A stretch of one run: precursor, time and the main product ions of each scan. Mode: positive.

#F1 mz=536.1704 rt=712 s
73.0465 ... 8
91.0574 ... 7
147.0652 ... 6
149.0439 ... 22
167.0550 ... 30
223.0634 ... 6
225.0426 ... 10
239.0942 ... 10
281.0512 ... 20
282.0501 ... 6
283.0304 ... 8
299.0616 ... 100
300.0621 ... 22
301.0588 ... 14
344.9767 ... 10
359.0278 ... 7
415.0356 ... 16
416.0350 ... 8
417.0356 ... 4
503.1070 ... 36
504.1072 ... 15
505.1056 ... 13
519.1373 ... 17
520.1403 ... 7
521.1364 ... 5
536.1658 ... 10

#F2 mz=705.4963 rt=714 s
109.0999 ... 2
111.1164 ... 1
117.0881 ... 1
125.0945 ... 2
127.1495 ... 1
129.9879 ... 1
171.1031 ... 1
173.1164 ... 1
186.1242 ... 1
195.0979 ... 3
211.0937 ... 3
227.1298 ... 2
365.1972 ... 1
421.2254 ... 3
422.2302 ... 3
425.3015 ... 1
431.0783 ... 1
445.1178 ... 1
449.2840 ... 1
495.3975 ... 2
496.4099 ... 1
511.4043 ... 2
512.4011 ... 1
517.3875 ... 5
518.3802 ... 1
519.4070 ... 1
533.3759 ... 4
534.3824 ... 2
620.9169 ... 1
661.4562 ... 1
702.4276 ... 1
702.4693 ... 1
702.5325 ... 2
703.4845 ... 4
703.5494 ... 5
705.4895 ... 100

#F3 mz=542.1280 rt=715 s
73.0477 ... 2
81.0677 ... 1
95.0838 ... 1
129.9883 ... 5
149.0421 ... 2
151.0446 ... 1
167.0544 ... 2
239.2314 ... 2
241.0900 ... 2
242.0998 ... 1
278.1645 ... 2
284.0545 ... 1
285.0271 ... 2
286.0357 ... 1
287.1432 ... 2
296.1972 ... 1
299.0597 ... 2
300.0586 ... 3
301.0617 ... 8
302.0605 ... 5
303.0588 ... 6
327.2019 ... 2
346.9807 ... 4
347.9726 ... 2
349.9785 ... 2
417.0336 ... 1
420.0453 ... 2
457.3235 ... 2
507.1024 ... 9
508.0994 ... 2
509.0925 ... 2
523.1407 ... 4
524.1357 ... 1
540.1589 ... 2
540.3710 ... 3
542.1221 ... 100

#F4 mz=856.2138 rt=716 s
91.0574 ... 2
225.0629 ... 3
286.0109 ... 2
297.0775 ... 2
298.0810 ... 2
299.0829 ... 3
300.0592 ... 2
301.0547 ... 4
313.2723 ... 2
355.0681 ... 5
356.0694 ... 4
357.0704 ... 8
358.0653 ... 4
359.0638 ... 4
360.0293 ... 3
361.0254 ... 2
362.0275 ... 3
371.1056 ... 3
372.1022 ... 3
373.0959 ... 3
374.0984 ... 5
431.0921 ... 2
445.1126 ... 3
446.1167 ... 4
506.1090 ... 2
769.5519 ... 14
770.5596 ... 5
819.2036 ... 2
853.1699 ... 4
853.2429 ... 8
853.5042 ... 3
853.5692 ... 4
854.1686 ... 3
854.2489 ... 5
854.5285 ... 3
856.2059 ... 100

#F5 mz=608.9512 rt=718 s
59.0485 ... 63
101.0979 ... 14
115.1114 ... 32
117.0906 ... 33
173.1531 ... 69
185.1335 ... 45
214.1544 ... 91
231.1941 ... 19
233.1758 ... 11
243.1769 ... 70
269.7198 ... 11
272.2017 ... 21
301.2162 ... 14
301.7243 ... 14
371.2375 ... 13
445.3096 ... 11
485.3394 ... 13
543.3942 ... 12
595.4684 ... 10
600.4306 ... 19
600.9266 ... 23
606.4185 ... 19
607.4236 ... 27
608.9480 ... 100

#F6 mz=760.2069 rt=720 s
73.0469 ... 6
91.0572 ... 10
149.0437 ... 5
167.0546 ... 8
207.0327 ... 5
223.0643 ... 54
224.0637 ... 11
225.0437 ... 22
226.0414 ... 5
281.0501 ... 13
282.0497 ... 6
285.0081 ... 33
286.0152 ... 5
297.0803 ... 13
299.0614 ... 66
300.0628 ... 19
301.0611 ... 9
303.0258 ... 5
355.0698 ... 42
356.0715 ... 18
357.0681 ... 9
359.0283 ... 15
360.0305 ... 5
361.0262 ... 7
371.1006 ... 100
372.1010 ... 22
373.0952 ... 15
429.0873 ... 11
430.0863 ... 6
445.1156 ... 10
446.1186 ... 6
447.1020 ... 5
693.4846 ... 5
757.5192 ... 17
758.5248 ... 6
760.2002 ... 65

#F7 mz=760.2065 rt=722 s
73.0473 ... 10
91.0569 ... 13
114.0728 ... 6
167.0552 ... 9
223.0630 ... 69
224.0626 ... 14
225.0427 ... 24
226.0430 ... 7
264.0862 ... 6
266.9998 ... 8
281.0491 ... 15
285.0094 ... 31
286.0103 ... 7
287.0097 ... 7
297.0815 ... 18
299.0626 ... 78
300.0615 ... 24
301.0596 ... 8
303.0229 ... 6
341.0189 ... 8
355.0688 ... 64
356.0697 ... 28
357.0678 ... 15
359.0280 ... 20
360.0271 ... 8
371.1012 ... 100
372.1015 ... 33
373.0976 ... 15
429.0886 ... 13
430.0874 ... 6
445.1196 ... 20
446.1214 ... 8
447.1152 ... 6
757.5223 ... 10
758.5259 ... 13
760.2015 ... 89

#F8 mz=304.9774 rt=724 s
62.9840 ... 8
85.0531 ... 8
85.9961 ... 17
91.0549 ... 13
92.0593 ... 7
92.9798 ... 5
103.0956 ... 10
118.9681 ... 6
129.9868 ... 100
149.0225 ... 6
151.9682 ... 9
171.0128 ... 11
203.1290 ... 9
212.2373 ... 8
219.0799 ... 6
224.1220 ... 5
270.1463 ... 6
278.0392 ... 6
278.1286 ... 4

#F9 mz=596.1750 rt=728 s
73.0464 ... 23
91.0565 ... 9
92.0572 ... 6
114.0727 ... 6
129.9882 ... 14
147.0647 ... 7
149.0429 ... 9
167.0545 ... 33
168.0568 ... 7
190.0739 ... 8
221.0821 ... 8
223.0614 ... 5
236.9838 ... 10
239.0939 ... 39
240.0961 ... 10
241.0931 ... 8
266.9983 ... 6
281.0530 ... 14
285.0094 ... 47
286.0095 ... 9
287.0067 ... 10
299.0626 ... 45
300.0613 ... 11
301.0591 ... 8
344.9779 ... 11
355.0693 ... 100
356.0701 ... 27
357.0659 ... 20
358.0685 ... 7
400.9796 ... 7
419.9885 ... 8
491.0525 ... 6
577.1325 ... 8
578.1321 ... 12
580.1218 ... 6
596.1677 ... 66

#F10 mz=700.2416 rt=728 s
73.0451 ... 12
91.0576 ... 16
109.1018 ... 8
129.9877 ... 8
149.0456 ... 8
167.0543 ... 8
223.0620 ... 28
224.0656 ... 12
225.0426 ... 19
266.9989 ... 7
281.0510 ... 20
285.0112 ... 29
297.0844 ... 13
298.0814 ... 7
299.0627 ... 49
300.0663 ... 17
301.0586 ... 8
355.0685 ... 45
356.0712 ... 10
359.0277 ... 28
360.0283 ... 8
371.1017 ... 100
372.1024 ... 33
373.0956 ... 17
374.0964 ... 10
397.2595 ... 17
429.0887 ... 7
430.0876 ... 9
445.1186 ... 45
446.1231 ... 20
447.1199 ... 18
467.3706 ... 12
481.3892 ... 13
519.1372 ... 7
639.4758 ... 9
653.4922 ... 8

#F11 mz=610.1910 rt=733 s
73.0465 ... 24
91.0571 ... 22
147.0653 ... 6
149.0445 ... 18
167.0553 ... 29
221.0840 ... 14
225.0428 ... 6
239.0950 ... 44
240.0961 ... 9
266.9991 ... 11
281.0511 ... 11
285.0098 ... 36
286.0099 ... 9
287.0086 ... 5
299.0616 ... 44
300.0617 ... 11
301.0595 ... 6
303.0203 ... 5
344.9761 ... 6
355.0701 ... 100
356.0704 ... 31
357.0675 ... 15
371.1013 ... 6
373.0805 ... 6
400.9840 ... 6
415.0350 ... 5
418.9950 ... 10
489.0544 ... 4
577.1248 ... 10
578.1265 ... 4
610.1838 ... 99

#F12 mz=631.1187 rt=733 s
214.1553 ... 1
272.1920 ... 1
563.4645 ... 1
631.1130 ... 100

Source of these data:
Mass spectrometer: Xevo G2 Q-Tof
Run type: medium control
Data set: Stachybotrys at
MassIVE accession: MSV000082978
